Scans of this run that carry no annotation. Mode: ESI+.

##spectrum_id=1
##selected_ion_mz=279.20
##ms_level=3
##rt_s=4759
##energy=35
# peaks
80.960[5%]
94.900[3%]
108.924[6%]
119.163[4%]
120.967[10%]
136.980[8%]
145.249[5%]
146.900[4%]
149.087[7%]
151.057[4%]
163.072[18%]
165.052[16%]
175.059[7%]
181.215[17%]
183.008[3%]
195.318[5%]
196.988[6%]
203.208[14%]
205.293[17%]
216.859[7%]
221.442[17%]
223.100[6%]
231.331[5%]
235.176[4%]
237.076[8%]
243.254[37%]
251.307[14%]
261.347[100%]

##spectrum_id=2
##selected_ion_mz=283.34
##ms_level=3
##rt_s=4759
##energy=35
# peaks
94.886[20%]
106.891[30%]
111.216[5%]
121.153[23%]
125.212[20%]
135.059[39%]
139.016[8%]
148.944[53%]
218.623[15%]
273.721[100%]

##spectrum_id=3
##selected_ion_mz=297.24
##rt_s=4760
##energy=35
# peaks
108.929[1%]
159.158[1%]
160.846[2%]
197.157[2%]
201.026[1%]
212.944[1%]
219.116[2%]
225.122[3%]
237.083[2%]
239.172[6%]
243.115[7%]
253.185[2%]
257.227[2%]
261.091[6%]
270.134[1%]
279.162[100%]
288.682[2%]

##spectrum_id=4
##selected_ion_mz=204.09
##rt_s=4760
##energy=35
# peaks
83.923[2%]
95.960[16%]
96.953[4%]
98.959[1%]
113.977[58%]
125.998[52%]
126.983[7%]
138.004[22%]
144.009[86%]
144.990[3%]
147.021[1%]
150.083[6%]
155.962[23%]
158.178[1%]
161.994[2%]
167.957[100%]
185.982[57%]
187.045[3%]

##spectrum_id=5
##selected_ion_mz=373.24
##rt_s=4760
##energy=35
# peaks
161.084[1%]
173.098[3%]
185.163[2%]
194.937[1%]
197.084[2%]
203.088[2%]
218.761[2%]
243.153[1%]
265.298[5%]
281.200[4%]
283.308[98%]
294.360[1%]
297.096[1%]
303.305[1%]
312.009[7%]
325.370[3%]
327.034[5%]
328.344[2%]
339.376[4%]
340.136[1%]
342.662[7%]
343.281[23%]
344.160[6%]
345.174[2%]
355.181[37%]
356.257[7%]
358.142[100%]
359.142[21%]

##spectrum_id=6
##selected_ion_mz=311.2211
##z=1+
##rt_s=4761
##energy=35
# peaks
139.006[2%]
140.840[1%]
157.033[2%]
173.223[2%]
185.186[1%]
193.242[1%]
195.093[2%]
197.222[2%]
209.167[2%]
221.047[1%]
234.891[1%]
253.125[10%]
275.276[13%]
281.246[1%]
283.187[2%]
293.211[100%]

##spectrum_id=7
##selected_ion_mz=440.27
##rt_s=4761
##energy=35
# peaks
174.960[15%]
185.221[16%]
190.993[12%]
201.212[26%]
219.101[10%]
235.118[12%]
236.296[13%]
237.056[15%]
245.306[11%]
249.085[8%]
259.263[9%]
268.123[8%]
281.310[22%]
313.946[21%]
328.271[9%]
328.997[8%]
335.003[15%]
353.231[49%]
357.175[10%]
369.271[14%]
389.823[21%]
396.353[19%]
404.406[8%]
405.101[72%]
409.398[13%]
417.171[14%]
420.980[30%]
421.999[100%]

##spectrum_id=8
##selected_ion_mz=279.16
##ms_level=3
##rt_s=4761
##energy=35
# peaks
81.122[10%]
96.997[2%]
108.994[3%]
120.987[25%]
123.298[3%]
136.831[4%]
145.291[8%]
147.115[14%]
149.119[10%]
152.928[2%]
159.048[10%]
163.215[10%]
165.266[5%]
167.093[2%]
169.048[14%]
181.063[4%]
182.860[3%]
191.333[3%]
195.287[6%]
197.259[22%]
207.173[4%]
209.270[8%]
219.061[12%]
221.117[16%]
233.154[21%]
237.327[21%]
251.517[10%]
261.323[100%]

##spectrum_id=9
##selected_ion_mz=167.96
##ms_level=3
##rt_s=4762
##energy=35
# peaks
99.053[5%]
108.991[12%]
109.951[61%]
122.124[20%]
125.967[100%]
126.835[19%]
137.820[8%]
140.117[10%]
149.931[67%]

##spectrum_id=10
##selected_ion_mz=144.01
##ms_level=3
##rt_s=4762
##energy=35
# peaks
126.009[100%]

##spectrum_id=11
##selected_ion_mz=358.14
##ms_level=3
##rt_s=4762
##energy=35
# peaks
297.248[1%]
312.320[18%]
325.174[2%]
329.173[1%]
339.074[1%]
343.114[100%]
344.245[3%]

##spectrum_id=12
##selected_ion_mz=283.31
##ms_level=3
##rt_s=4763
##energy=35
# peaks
82.999[23%]
94.825[100%]
106.854[13%]
124.938[16%]
196.289[11%]
196.994[28%]
231.626[11%]
238.293[25%]
255.325[13%]

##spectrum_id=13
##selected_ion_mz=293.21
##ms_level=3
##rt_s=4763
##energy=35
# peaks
110.962[3%]
134.969[2%]
136.958[3%]
140.973[5%]
148.908[10%]
153.163[4%]
171.098[2%]
173.176[3%]
177.153[2%]
179.271[5%]
193.001[3%]
197.181[12%]
200.572[4%]
208.924[8%]
216.909[4%]
219.132[4%]
229.364[6%]
233.247[11%]
235.144[19%]
238.893[5%]
251.088[5%]
262.823[4%]
265.117[4%]
275.191[100%]

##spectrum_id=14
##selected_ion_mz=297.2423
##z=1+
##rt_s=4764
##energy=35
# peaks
171.042[1%]
177.096[1%]
181.131[1%]
197.008[2%]
207.112[1%]
219.048[1%]
221.261[1%]
224.826[2%]
239.101[4%]
241.240[1%]
243.165[5%]
255.147[1%]
261.288[6%]
279.180[100%]
280.728[1%]
288.226[3%]

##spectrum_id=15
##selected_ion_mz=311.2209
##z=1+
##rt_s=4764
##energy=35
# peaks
141.096[2%]
143.091[5%]
148.961[1%]
154.858[1%]
161.190[1%]
163.149[1%]
181.085[2%]
183.025[1%]
184.928[1%]
191.168[2%]
192.826[1%]
195.116[2%]
197.082[1%]
227.139[2%]
237.231[3%]
239.293[1%]
247.303[1%]
249.217[1%]
253.081[8%]
267.118[2%]
269.256[2%]
270.003[1%]
275.230[21%]
283.328[2%]
291.174[3%]
293.161[100%]
302.342[2%]
304.059[1%]

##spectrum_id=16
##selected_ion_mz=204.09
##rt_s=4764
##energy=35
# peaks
84.069[2%]
84.998[2%]
95.947[15%]
96.856[3%]
113.865[47%]
126.012[43%]
126.902[3%]
138.009[20%]
143.890[100%]
145.120[3%]
149.972[6%]
156.041[17%]
162.114[7%]
168.012[98%]
186.051[44%]
187.075[2%]

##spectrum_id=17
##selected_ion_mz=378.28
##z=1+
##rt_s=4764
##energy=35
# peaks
122.998[8%]
142.924[14%]
144.834[36%]
153.137[8%]
156.893[14%]
164.962[7%]
169.000[17%]
183.143[24%]
197.163[10%]
215.138[7%]
216.905[10%]
221.138[10%]
235.086[9%]
243.020[9%]
248.041[15%]
261.958[12%]
288.212[53%]
289.115[12%]
295.104[14%]
310.677[15%]
329.008[9%]
333.082[13%]
342.715[51%]
346.794[25%]
358.027[7%]
360.152[100%]
361.154[88%]
369.700[8%]

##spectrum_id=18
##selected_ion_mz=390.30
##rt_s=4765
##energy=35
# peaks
124.914[1%]
211.060[1%]
224.975[2%]
323.395[5%]
341.302[100%]
354.182[2%]
355.304[8%]
359.002[19%]
362.227[1%]
372.755[13%]

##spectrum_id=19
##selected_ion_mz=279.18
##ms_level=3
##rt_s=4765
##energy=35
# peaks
81.117[3%]
94.817[7%]
113.106[3%]
123.048[8%]
135.241[10%]
136.923[3%]
147.171[8%]
149.331[6%]
150.934[4%]
163.105[8%]
165.061[25%]
173.199[3%]
181.192[6%]
183.101[5%]
185.283[4%]
191.250[7%]
195.237[8%]
199.189[4%]
203.050[4%]
211.129[3%]
219.145[3%]
221.194[21%]
232.190[4%]
233.310[17%]
237.292[7%]
243.167[32%]
250.926[17%]
261.235[100%]

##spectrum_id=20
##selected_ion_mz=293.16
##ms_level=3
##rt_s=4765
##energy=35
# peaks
86.923[55%]
135.083[10%]
161.277[20%]
181.536[30%]
189.196[14%]
196.960[13%]
217.383[9%]
251.246[100%]
273.144[23%]
275.105[56%]

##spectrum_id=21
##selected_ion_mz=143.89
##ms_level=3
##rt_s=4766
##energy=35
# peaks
108.878[2%]
125.949[100%]

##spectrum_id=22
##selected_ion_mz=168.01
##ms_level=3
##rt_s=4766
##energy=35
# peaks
70.240[6%]
79.676[5%]
82.893[14%]
108.817[9%]
110.085[27%]
122.119[7%]
126.046[100%]
127.019[53%]
137.884[30%]
149.954[67%]

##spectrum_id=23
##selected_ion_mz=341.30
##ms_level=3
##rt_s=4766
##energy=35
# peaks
147.339[1%]
149.197[1%]
155.010[1%]
161.136[5%]
202.928[2%]
215.354[2%]
217.191[2%]
227.559[1%]
231.172[2%]
247.080[6%]
299.288[2%]
305.331[2%]
323.275[100%]

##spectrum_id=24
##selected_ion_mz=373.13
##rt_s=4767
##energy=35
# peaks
279.216[1%]
283.314[22%]
284.356[4%]
312.202[8%]
325.165[4%]
327.240[1%]
340.179[1%]
343.104[36%]
344.217[3%]
355.128[6%]
358.140[100%]
359.141[9%]

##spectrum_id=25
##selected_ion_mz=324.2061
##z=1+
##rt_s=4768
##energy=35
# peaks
212.168[3%]
268.133[100%]
306.121[2%]

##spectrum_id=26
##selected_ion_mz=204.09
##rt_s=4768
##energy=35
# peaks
95.913[19%]
96.931[3%]
98.077[1%]
113.962[46%]
118.049[1%]
125.874[38%]
126.943[6%]
133.864[1%]
137.961[23%]
143.963[100%]
145.002[7%]
149.998[7%]
155.949[16%]
167.935[85%]
174.012[3%]
185.960[49%]

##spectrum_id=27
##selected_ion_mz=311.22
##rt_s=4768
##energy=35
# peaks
110.934[1%]
112.953[1%]
142.928[4%]
159.054[2%]
162.976[2%]
168.936[1%]
171.168[2%]
173.114[2%]
180.898[2%]
187.226[1%]
195.023[3%]
197.087[2%]
206.997[2%]
209.093[2%]
225.225[5%]
227.165[2%]
229.026[4%]
238.110[2%]
239.165[5%]
241.070[2%]
252.959[10%]
255.281[1%]
257.126[2%]
270.285[2%]
275.188[28%]
283.148[2%]
291.088[3%]
293.255[100%]

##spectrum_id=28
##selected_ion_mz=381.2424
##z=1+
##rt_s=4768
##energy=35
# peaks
123.935[4%]
142.880[3%]
166.143[1%]
187.964[1%]
235.220[2%]
240.872[4%]
282.091[5%]
303.283[3%]
321.254[6%]
339.723[3%]
363.275[100%]
365.251[2%]
371.829[3%]
373.424[2%]

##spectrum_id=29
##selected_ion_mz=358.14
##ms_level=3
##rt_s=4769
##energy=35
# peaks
297.121[2%]
311.052[1%]
312.173[24%]
325.062[4%]
329.180[4%]
339.238[1%]
340.058[2%]
343.229[100%]

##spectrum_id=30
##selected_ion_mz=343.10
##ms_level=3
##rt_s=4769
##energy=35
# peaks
135.213[3%]
210.894[5%]
228.233[2%]
244.217[3%]
271.121[4%]
272.233[2%]
273.228[1%]
282.151[14%]
283.102[2%]
285.263[10%]
297.217[7%]
297.925[5%]
300.090[25%]
313.277[3%]
315.191[48%]
316.386[1%]
322.852[1%]
325.117[61%]
326.182[3%]
327.084[3%]
328.158[100%]
329.269[13%]

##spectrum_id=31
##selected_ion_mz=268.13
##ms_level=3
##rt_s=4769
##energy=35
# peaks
182.897[1%]
184.089[1%]
212.080[100%]
239.928[2%]
252.167[13%]

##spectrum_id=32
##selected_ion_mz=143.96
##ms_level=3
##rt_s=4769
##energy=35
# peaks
126.018[100%]

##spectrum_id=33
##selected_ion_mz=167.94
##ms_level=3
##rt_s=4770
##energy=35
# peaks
99.041[7%]
108.898[16%]
109.910[52%]
121.903[28%]
125.941[100%]
126.768[8%]
137.965[14%]
149.984[45%]

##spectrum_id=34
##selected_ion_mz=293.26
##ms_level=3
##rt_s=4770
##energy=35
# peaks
110.929[5%]
137.047[10%]
146.972[6%]
151.170[6%]
152.153[5%]
161.315[5%]
166.996[5%]
179.088[9%]
183.136[9%]
191.135[14%]
193.265[7%]
195.183[5%]
198.986[5%]
209.224[25%]
211.344[4%]
213.292[5%]
217.489[6%]
219.189[5%]
221.096[8%]
224.981[5%]
233.166[14%]
235.109[13%]
237.113[8%]
247.256[20%]
251.176[7%]
257.357[5%]
265.119[6%]
275.228[100%]

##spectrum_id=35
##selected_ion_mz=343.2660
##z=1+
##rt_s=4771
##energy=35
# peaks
181.003[1%]
283.235[1%]
307.215[7%]
315.360[1%]
325.325[100%]
328.999[1%]

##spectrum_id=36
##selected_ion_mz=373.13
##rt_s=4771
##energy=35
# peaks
279.271[1%]
284.292[2%]
312.113[8%]
313.120[1%]
325.242[5%]
329.215[2%]
343.114[31%]
344.253[3%]
355.316[4%]
358.129[100%]
359.049[14%]

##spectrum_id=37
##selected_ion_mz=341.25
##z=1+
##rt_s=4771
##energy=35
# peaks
109.057[1%]
135.055[4%]
142.951[1%]
151.124[2%]
187.041[2%]
201.195[2%]
223.209[1%]
251.306[1%]
305.269[3%]
322.756[2%]
323.391[100%]
324.228[1%]

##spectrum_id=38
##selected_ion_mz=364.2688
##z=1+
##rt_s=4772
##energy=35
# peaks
124.921[6%]
132.954[8%]
141.045[8%]
152.940[8%]
175.125[8%]
183.048[6%]
185.075[12%]
197.206[6%]
202.223[7%]
203.150[16%]
211.009[8%]
212.752[8%]
219.194[22%]
241.237[16%]
243.232[6%]
266.047[12%]
274.212[8%]
283.124[30%]
295.198[7%]
303.340[6%]
305.285[17%]
313.311[12%]
315.074[6%]
319.058[13%]
328.656[15%]
346.258[100%]
347.133[36%]
354.965[13%]

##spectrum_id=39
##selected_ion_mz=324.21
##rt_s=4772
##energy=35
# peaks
212.014[5%]
268.173[100%]
292.239[1%]

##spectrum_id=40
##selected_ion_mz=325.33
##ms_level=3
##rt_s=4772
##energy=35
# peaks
108.972[10%]
122.917[4%]
128.841[10%]
142.964[4%]
151.074[8%]
155.071[8%]
157.071[6%]
162.987[4%]
167.021[6%]
169.048[9%]
170.971[8%]
183.243[11%]
185.045[7%]
191.312[7%]
197.086[14%]
201.180[5%]
211.104[13%]
223.004[4%]
225.116[13%]
229.068[7%]
237.263[4%]
241.236[4%]
247.223[44%]
248.543[4%]
279.210[8%]
283.282[9%]
289.183[6%]
307.233[100%]

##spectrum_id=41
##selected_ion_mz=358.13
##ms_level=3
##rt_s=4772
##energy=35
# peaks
294.273[2%]
297.113[1%]
311.144[1%]
312.211[28%]
325.133[3%]
329.207[2%]
340.165[2%]
343.217[100%]

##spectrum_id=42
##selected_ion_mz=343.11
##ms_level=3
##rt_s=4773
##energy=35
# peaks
164.884[1%]
188.232[1%]
211.156[1%]
228.318[2%]
243.124[1%]
271.145[10%]
272.238[3%]
282.044[5%]
283.325[2%]
297.261[17%]
299.176[1%]
300.186[32%]
301.064[3%]
313.241[2%]
315.122[35%]
325.118[52%]
326.160[2%]
328.111[100%]
329.234[5%]

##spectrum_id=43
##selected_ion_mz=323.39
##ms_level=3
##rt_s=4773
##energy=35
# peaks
108.991[6%]
133.170[5%]
134.793[10%]
151.054[9%]
154.963[14%]
163.280[5%]
165.158[8%]
169.007[13%]
171.024[8%]
183.118[30%]
187.066[6%]
199.043[5%]
215.165[5%]
223.106[12%]
229.265[12%]
241.160[14%]
245.158[27%]
247.175[37%]
249.246[5%]
251.458[7%]
267.215[16%]
277.249[5%]
279.314[6%]
281.231[14%]
285.275[5%]
287.258[22%]
295.123[14%]
305.355[100%]

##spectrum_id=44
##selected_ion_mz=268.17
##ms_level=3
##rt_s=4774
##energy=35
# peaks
149.012[1%]
182.888[1%]
212.072[100%]
252.215[5%]

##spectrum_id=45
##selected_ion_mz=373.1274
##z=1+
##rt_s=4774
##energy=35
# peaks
283.277[5%]
284.237[2%]
312.163[6%]
325.108[3%]
340.179[1%]
342.245[1%]
343.170[32%]
344.268[3%]
355.296[2%]
358.123[100%]
359.236[9%]

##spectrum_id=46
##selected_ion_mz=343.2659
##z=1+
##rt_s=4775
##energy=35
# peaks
301.251[1%]
307.294[4%]
325.270[100%]
329.270[2%]

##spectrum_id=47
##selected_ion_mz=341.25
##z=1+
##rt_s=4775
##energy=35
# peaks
135.018[2%]
146.896[1%]
149.171[2%]
160.998[2%]
175.120[2%]
211.050[1%]
247.134[6%]
295.180[1%]
305.288[2%]
323.285[100%]

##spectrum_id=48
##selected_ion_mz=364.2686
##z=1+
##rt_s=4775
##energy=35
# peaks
104.971[5%]
109.088[8%]
111.054[8%]
128.995[5%]
132.973[10%]
138.986[10%]
147.143[9%]
149.086[6%]
160.830[8%]
164.809[9%]
167.114[6%]
175.019[5%]
185.109[5%]
194.989[5%]
203.237[13%]
220.191[6%]
229.003[5%]
235.090[5%]
251.295[9%]
288.182[11%]
305.161[21%]
318.021[9%]
327.347[6%]
329.285[12%]
334.350[14%]
346.051[100%]
347.222[19%]
355.033[11%]

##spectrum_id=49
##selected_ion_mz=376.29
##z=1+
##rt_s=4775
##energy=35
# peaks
139.044[8%]
151.150[14%]
163.198[10%]
181.112[23%]
209.015[5%]
226.980[6%]
234.091[9%]
273.329[6%]
282.115[10%]
285.272[13%]
291.238[25%]
300.802[12%]
309.134[9%]
313.215[15%]
314.325[9%]
323.021[9%]
330.316[9%]
332.405[20%]
339.843[11%]
344.756[46%]
346.328[9%]
349.213[28%]
358.266[98%]
359.265[100%]
360.336[20%]
361.201[72%]
362.206[22%]
364.344[13%]

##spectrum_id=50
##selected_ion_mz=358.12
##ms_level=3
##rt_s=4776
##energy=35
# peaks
294.269[2%]
297.193[1%]
312.139[31%]
325.249[6%]
329.232[3%]
343.130[100%]

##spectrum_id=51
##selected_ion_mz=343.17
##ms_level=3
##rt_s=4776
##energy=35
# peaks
181.274[2%]
192.952[3%]
257.204[2%]
271.107[19%]
272.085[4%]
273.161[2%]
274.142[2%]
279.201[3%]
282.030[3%]
283.328[3%]
284.100[2%]
297.210[15%]
298.912[2%]
300.122[28%]
311.161[2%]
315.232[26%]
316.299[3%]
325.079[63%]
326.035[2%]
328.152[100%]
329.099[5%]

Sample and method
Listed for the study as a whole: food metagenome, blank sample
Acquired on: LTQ-FT (Thermo Fisher Scientific)
This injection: food: Lactic acid bacteria beverages; organism: food metagenome
Study: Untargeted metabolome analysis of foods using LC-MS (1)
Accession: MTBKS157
